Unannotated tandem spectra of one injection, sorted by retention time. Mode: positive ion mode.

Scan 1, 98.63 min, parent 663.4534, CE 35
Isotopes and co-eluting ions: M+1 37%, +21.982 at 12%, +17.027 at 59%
```
607.3422;100.0
551.3797;53.6
495.3152;6.4
603.5689;2.8
604.1840;1.6
355.1061;1.5
620.7109;1.0
```

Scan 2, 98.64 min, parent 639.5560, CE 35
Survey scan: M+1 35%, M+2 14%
```
389.0163;100.0
611.5925;78.4
621.7791;72.7
593.6787;60.5
586.1064;47.4
442.3753;47.3
569.8672;28.0
311.9408;25.6
303.1174;25.6
541.8169;11.1
```

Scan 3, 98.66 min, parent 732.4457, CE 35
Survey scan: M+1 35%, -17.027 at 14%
```
715.2774;100.0
611.1940;82.4
507.2169;14.7
713.8137;5.8
570.3785;3.6
567.2645;3.5
682.0969;3.4
416.9300;3.2
669.6859;2.5
477.2203;1.9
329.3720;1.8
626.8629;1.8
683.4655;1.8
311.1611;1.7
459.3657;1.5
460.9565;1.5
435.1716;1.4
620.4362;1.4
373.1614;1.4
450.2624;1.4
559.6121;1.4
309.1409;1.3
326.3541;1.2
521.1876;1.1
341.1447;1.1
253.2157;1.0
```

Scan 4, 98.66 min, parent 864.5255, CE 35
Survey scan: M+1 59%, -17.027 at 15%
```
847.4115;100.0
743.3229;99.4
846.5153;20.5
329.2747;17.3
327.2980;14.5
567.3918;8.7
639.4146;8.0
611.1765;7.6
819.6508;6.9
768.6694;6.5
433.2925;6.4
397.6530;6.4
655.2454;6.2
419.3127;5.9
740.8627;5.8
311.3208;5.6
780.8187;5.4
477.2767;5.1
803.3976;5.1
807.7803;4.4
399.3833;3.8
436.7092;3.8
309.1804;3.6
759.5941;3.1
251.2977;3.1
802.6428;2.8
609.2280;2.7
570.1899;2.6
817.9020;2.5
697.4219;2.5
265.1116;2.4
652.9585;2.3
699.1414;2.2
301.7455;2.0
403.0775;1.9
401.0877;1.8
```

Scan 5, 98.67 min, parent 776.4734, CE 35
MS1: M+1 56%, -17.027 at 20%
```
759.2281;100.0
655.1910;70.8
477.2956;9.4
551.1490;8.1
329.2904;6.2
611.2853;4.6
373.3393;2.8
520.9250;2.7
271.2238;2.7
251.2123;2.2
558.0307;2.0
741.0364;2.0
327.2062;1.8
760.1112;1.7
653.1108;1.7
378.0406;1.5
494.0992;1.4
637.1804;1.4
567.6190;1.4
745.4957;1.3
```

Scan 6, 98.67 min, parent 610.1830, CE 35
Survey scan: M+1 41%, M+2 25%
```
355.0910;100.0
267.0394;8.6
281.1149;7.4
371.0710;6.4
591.7279;5.4
221.1684;4.6
592.6757;4.3
566.4970;3.3
577.1616;2.5
493.7715;2.4
573.3580;2.1
554.2064;2.0
549.0135;1.7
595.3947;1.5
184.9368;1.4
309.3080;1.3
284.8989;1.1
576.5342;1.0
```

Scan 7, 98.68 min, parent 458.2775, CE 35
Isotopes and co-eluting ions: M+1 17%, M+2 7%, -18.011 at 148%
```
440.3621;100.0
441.2780;43.1
318.2439;34.5
426.8658;26.3
205.0661;18.6
152.9409;17.1
382.2675;14.7
412.2486;14.6
421.6883;14.5
286.0894;14.0
136.8316;11.7
338.3309;11.3
315.0495;11.0
351.0546;10.8
328.2627;10.4
310.3560;9.9
208.1418;8.7
251.1843;8.5
443.9461;8.5
185.0965;8.2
215.2250;7.9
279.3417;7.5
380.0338;7.2
401.9805;7.0
339.8432;6.8
187.1999;6.7
397.0576;5.7
277.0902;5.2
376.6819;5.2
395.3174;5.2
260.3033;5.1
188.8650;5.0
449.9753;4.8
206.2116;4.3
135.0667;4.2
263.1805;4.0
```

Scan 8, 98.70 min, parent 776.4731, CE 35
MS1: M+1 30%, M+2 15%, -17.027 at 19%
```
759.2576;100.0
655.3819;81.7
654.7281;16.9
551.2787;11.9
329.2974;10.5
715.9412;5.4
401.1232;4.7
373.3941;4.6
549.1713;4.0
712.9438;3.7
313.2398;3.5
477.3430;3.4
339.3570;3.0
502.9885;2.9
523.4750;2.8
657.4073;2.1
265.0654;1.8
416.9258;1.7
419.4324;1.6
520.8630;1.6
567.0994;1.6
703.3450;1.4
653.4498;1.4
740.9026;1.3
611.1199;1.3
486.1589;1.3
494.1489;1.2
371.3820;1.1
684.3302;1.1
```

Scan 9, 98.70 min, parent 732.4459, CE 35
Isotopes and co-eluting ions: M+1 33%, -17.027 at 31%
```
715.1865;100.0
611.3459;68.9
567.3605;6.8
521.1019;6.1
507.1325;4.9
671.1538;2.6
271.1909;2.5
593.1742;2.5
373.3515;2.0
503.5907;1.9
603.5149;1.9
505.2849;1.8
312.2255;1.6
309.0808;1.6
539.3951;1.6
313.1521;1.5
659.7291;1.4
700.4895;1.2
328.9420;1.1
683.3895;1.1
```

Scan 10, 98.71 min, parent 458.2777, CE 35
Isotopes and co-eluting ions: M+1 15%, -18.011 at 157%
```
440.2419;100.0
439.5070;65.0
441.2599;48.9
214.9803;14.3
370.2264;13.7
313.3215;13.3
329.0004;12.6
423.0362;12.5
314.2480;11.9
361.0094;10.5
387.1541;9.7
152.0297;9.2
409.4398;8.9
422.2852;8.4
203.1873;8.4
426.4616;8.4
315.0348;7.5
245.2928;6.6
143.0171;6.5
405.1128;6.3
231.0773;6.3
205.0839;6.2
180.0388;6.1
156.9402;5.9
136.9720;5.8
385.0234;5.5
187.1025;5.1
252.1481;5.0
243.0130;4.7
271.1012;4.5
429.4832;4.3
153.2014;3.9
283.1875;3.7
412.4762;3.4
194.8364;3.2
373.0728;3.2
```

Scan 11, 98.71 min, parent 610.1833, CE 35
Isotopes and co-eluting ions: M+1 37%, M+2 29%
```
355.1476;100.0
267.0786;26.5
221.1123;6.5
370.9875;6.5
576.7552;4.5
591.2871;4.1
281.1632;3.8
577.3589;3.7
539.5535;2.9
415.0417;2.8
549.9850;2.6
339.2056;2.2
284.9845;2.1
372.7661;1.7
240.2081;1.5
505.1243;1.4
297.0626;1.3
552.5500;1.2
593.4734;1.2
581.6844;1.1
435.3738;1.1
329.0590;1.0
567.2647;1.0
```

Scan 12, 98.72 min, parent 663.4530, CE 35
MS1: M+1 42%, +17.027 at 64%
```
607.3685;100.0
551.4491;47.7
355.1871;3.7
603.6848;3.0
494.8314;2.4
483.4382;2.3
645.3215;2.3
631.2584;1.6
597.5663;1.5
527.1122;1.2
646.4247;1.0
495.4402;1.0
```

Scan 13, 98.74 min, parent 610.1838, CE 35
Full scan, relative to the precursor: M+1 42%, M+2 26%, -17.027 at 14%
```
355.1058;100.0
267.0638;16.7
281.1802;12.6
371.0551;6.8
220.9673;6.5
592.3941;5.1
563.9988;4.8
593.2945;3.9
488.9930;3.3
539.2150;2.9
591.6191;2.4
415.0421;2.3
560.5831;1.6
567.6175;1.5
581.4856;1.3
428.6751;1.3
577.2057;1.2
297.0099;1.2
338.8517;1.1
433.2000;1.0
```

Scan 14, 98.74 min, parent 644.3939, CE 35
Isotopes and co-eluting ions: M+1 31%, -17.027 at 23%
```
627.2919;100.0
523.1590;50.4
626.5840;10.2
419.1163;4.5
521.1378;1.6
455.7959;1.3
257.1585;1.2
```

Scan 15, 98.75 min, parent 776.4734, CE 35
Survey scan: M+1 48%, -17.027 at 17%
```
759.2670;100.0
655.2986;58.3
741.4458;8.2
551.2680;8.2
477.4950;7.0
567.6935;6.4
611.0931;6.3
400.8323;5.6
523.4173;4.5
758.1023;4.3
479.3203;3.2
714.8859;3.1
745.5629;2.5
486.2075;2.4
454.0975;2.4
491.3892;2.4
417.0186;2.1
325.2212;2.0
227.8243;2.0
311.2134;1.8
271.0076;1.6
328.9863;1.1
265.2970;1.1
596.6898;1.0
520.8934;1.0
```

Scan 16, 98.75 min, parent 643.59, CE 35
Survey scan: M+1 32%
```
625.4541;100.0
589.6248;22.8
489.3552;22.0
434.1890;18.8
596.9036;17.9
467.5502;14.3
507.9983;13.6
607.7111;11.6
567.0554;9.2
323.0235;6.4
296.7108;6.4
456.1975;5.9
564.4630;5.5
445.7833;4.0
485.7662;3.6
```

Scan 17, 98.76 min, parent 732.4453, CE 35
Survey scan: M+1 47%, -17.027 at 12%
```
715.2905;100.0
611.2531;72.3
507.3638;15.0
477.4708;3.9
665.1022;3.8
713.6088;3.7
520.9493;2.3
567.0286;2.1
522.8492;2.0
416.9340;1.8
696.9457;1.7
505.2298;1.6
488.7813;1.6
570.1960;1.5
640.3353;1.3
373.1547;1.2
517.3663;1.2
596.3900;1.1
434.7100;1.1
419.4597;1.1
357.3232;1.0
```

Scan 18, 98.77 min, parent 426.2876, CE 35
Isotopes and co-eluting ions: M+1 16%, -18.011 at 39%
```
407.9940;100.0
408.6722;35.5
391.1418;35.1
280.9923;29.8
245.2576;22.5
359.2782;15.4
265.1494;14.5
394.8697;12.9
188.9897;11.8
296.9193;10.4
166.1818;9.1
229.0760;8.9
409.4346;8.8
375.0482;8.2
142.8265;8.1
368.3986;8.1
155.0340;7.5
377.1921;7.5
170.8803;7.0
326.3787;6.6
259.1901;6.1
290.0550;5.8
267.3016;5.7
341.2991;5.6
134.8318;5.3
336.0464;5.3
351.1464;5.3
168.9501;5.2
356.3724;5.0
337.1445;4.6
380.0738;4.2
203.1697;3.7
331.8246;3.5
197.1152;3.0
256.2611;2.8
129.1443;2.8
```

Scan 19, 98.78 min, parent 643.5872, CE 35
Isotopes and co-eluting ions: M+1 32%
```
625.6004;100.0
223.2617;47.7
456.3781;44.4
437.0754;41.8
455.3224;38.3
606.9218;34.1
623.7537;33.8
316.9176;30.6
599.7000;27.9
585.2750;27.1
616.3823;23.2
485.6725;22.1
490.1325;22.1
569.5948;21.0
268.7720;21.0
464.1783;19.8
221.9058;19.8
448.0955;17.4
212.1501;15.9
361.0624;14.9
593.4229;11.1
305.3527;10.5
224.0429;10.4
203.1718;8.9
479.1542;7.4
```

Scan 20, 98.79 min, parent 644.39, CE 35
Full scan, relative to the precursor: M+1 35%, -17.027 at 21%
```
627.1593;100.0
523.1572;49.2
409.0388;2.5
373.2570;2.4
507.3289;2.3
627.7776;2.1
455.4772;1.9
559.3950;1.6
286.9641;1.5
521.2790;1.2
613.6437;1.1
435.0579;1.0
417.1418;1.0
466.2616;1.0
269.2905;1.0
```

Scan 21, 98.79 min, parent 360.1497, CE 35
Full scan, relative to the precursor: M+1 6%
```
324.9187;100.0
342.2753;36.0
289.0356;13.9
251.1985;11.8
293.2271;10.4
343.0910;9.9
180.0092;7.2
162.9671;6.9
311.2561;5.8
271.0590;4.9
258.7791;4.7
251.9278;4.6
329.1168;4.5
214.8634;3.8
266.3021;3.6
197.9174;2.9
211.1465;2.6
249.0624;2.6
307.0837;2.6
273.0205;2.5
135.0299;2.5
315.1714;2.4
277.0032;2.4
206.0983;2.3
238.9318;2.2
300.1064;2.2
179.2137;1.9
316.2442;1.8
298.2281;1.7
114.9976;1.7
157.0228;1.7
127.1390;1.6
145.0583;1.6
283.1237;1.5
207.7784;1.4
328.3284;1.4
```

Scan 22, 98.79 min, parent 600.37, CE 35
```
583.1382;100.0
479.2189;46.2
415.2578;8.3
583.8339;4.2
176.8783;3.2
539.4301;2.5
308.9126;2.5
313.3076;2.4
565.3549;2.2
389.2365;1.9
529.3475;1.7
564.6610;1.5
515.6575;1.2
```

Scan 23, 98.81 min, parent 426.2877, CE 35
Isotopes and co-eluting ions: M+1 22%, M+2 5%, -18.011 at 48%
```
407.9812;100.0
297.3385;37.1
391.1462;36.2
284.9951;31.8
368.3153;30.7
123.1485;30.5
409.3302;29.6
342.1362;27.3
395.3633;24.8
339.4168;23.0
149.1680;19.8
265.2047;17.5
356.0183;14.0
215.0430;13.9
238.7710;13.1
183.0807;12.4
366.3577;11.6
353.9889;10.1
257.0905;8.4
374.9101;7.7
172.9025;7.7
340.2736;7.7
385.4239;7.7
255.2251;7.7
245.2238;7.2
396.3445;7.1
154.8506;6.5
158.9642;6.1
152.9055;5.8
247.0095;5.2
328.8065;4.9
260.0898;3.8
```

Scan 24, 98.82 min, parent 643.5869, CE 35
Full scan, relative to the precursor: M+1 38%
```
625.5251;100.0
507.4271;46.4
614.8782;34.4
493.4036;32.3
389.1823;21.6
446.2521;19.0
242.9923;18.5
361.1414;17.5
613.6120;17.2
513.1174;16.7
315.0577;15.6
482.4201;14.6
607.7444;13.3
275.2430;8.0
597.6482;7.5
511.4377;7.1
403.1595;6.2
265.1699;5.8
```

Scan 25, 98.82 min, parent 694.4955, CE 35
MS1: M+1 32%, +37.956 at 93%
```
663.4037;100.0
607.2797;4.6
574.4803;2.0
675.7917;1.0
```

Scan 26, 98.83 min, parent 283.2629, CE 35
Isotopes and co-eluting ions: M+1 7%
```
265.2527;100.0
247.3037;30.1
135.1071;10.4
148.9818;9.3
111.0865;8.8
138.8225;7.2
115.0796;7.2
182.7884;6.5
108.9396;5.6
96.9141;5.5
133.0999;3.6
237.1913;2.9
137.0010;2.3
125.0697;2.1
156.9673;2.0
```

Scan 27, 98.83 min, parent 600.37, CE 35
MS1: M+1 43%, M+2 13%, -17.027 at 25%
```
583.2817;100.0
479.2178;44.0
582.6716;17.9
375.2961;9.4
478.5593;2.5
415.4708;2.4
495.3708;2.2
397.1840;2.2
564.6441;2.0
558.2941;1.6
271.1017;1.5
509.5810;1.4
516.2844;1.4
384.1661;1.3
520.4520;1.2
```

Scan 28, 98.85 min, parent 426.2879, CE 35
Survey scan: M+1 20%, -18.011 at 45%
```
408.4508;100.0
260.9802;29.9
409.1585;29.1
367.4339;23.6
263.2471;23.2
124.9930;23.0
410.3701;21.9
357.1772;20.2
389.7295;19.8
398.2132;18.8
390.7041;18.5
339.3626;18.2
199.0842;17.3
395.4020;17.1
394.7902;15.3
391.4576;15.2
407.8376;15.2
358.9949;12.5
192.7854;10.9
341.3985;10.6
166.8894;10.3
163.1230;10.3
366.1153;9.7
368.4317;7.9
281.1612;7.7
126.0659;7.4
343.1292;7.0
223.0154;6.5
149.0532;5.9
332.1008;5.8
310.8697;5.3
280.2257;5.1
241.8294;4.7
174.7957;3.6
325.0114;3.5
```

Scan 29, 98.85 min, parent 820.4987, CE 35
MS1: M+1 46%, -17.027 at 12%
```
803.2893;100.0
699.2712;88.0
477.2576;12.8
373.4056;11.9
329.2996;10.9
759.6177;8.8
667.8837;7.6
655.3796;6.3
595.4173;5.8
507.3710;4.9
299.3497;4.4
253.1541;3.9
484.2409;3.2
697.3509;3.2
444.9628;3.1
572.6888;3.0
611.1229;3.0
522.9429;1.7
576.6081;1.7
295.2509;1.6
459.2757;1.5
397.2235;1.4
489.2603;1.3
265.1357;1.1
327.3751;1.1
```

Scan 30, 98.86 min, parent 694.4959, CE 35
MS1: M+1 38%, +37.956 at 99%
```
663.3657;100.0
607.5436;3.6
676.5034;2.3
630.0906;1.1
667.9995;1.1
309.3216;1.1
575.3731;1.1
426.4371;1.0
```

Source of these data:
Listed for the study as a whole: food metagenome, blank sample
Mass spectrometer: LTQ-FT (Thermo Fisher Scientific)
Sample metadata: organism: food metagenome; food: Honey
Title: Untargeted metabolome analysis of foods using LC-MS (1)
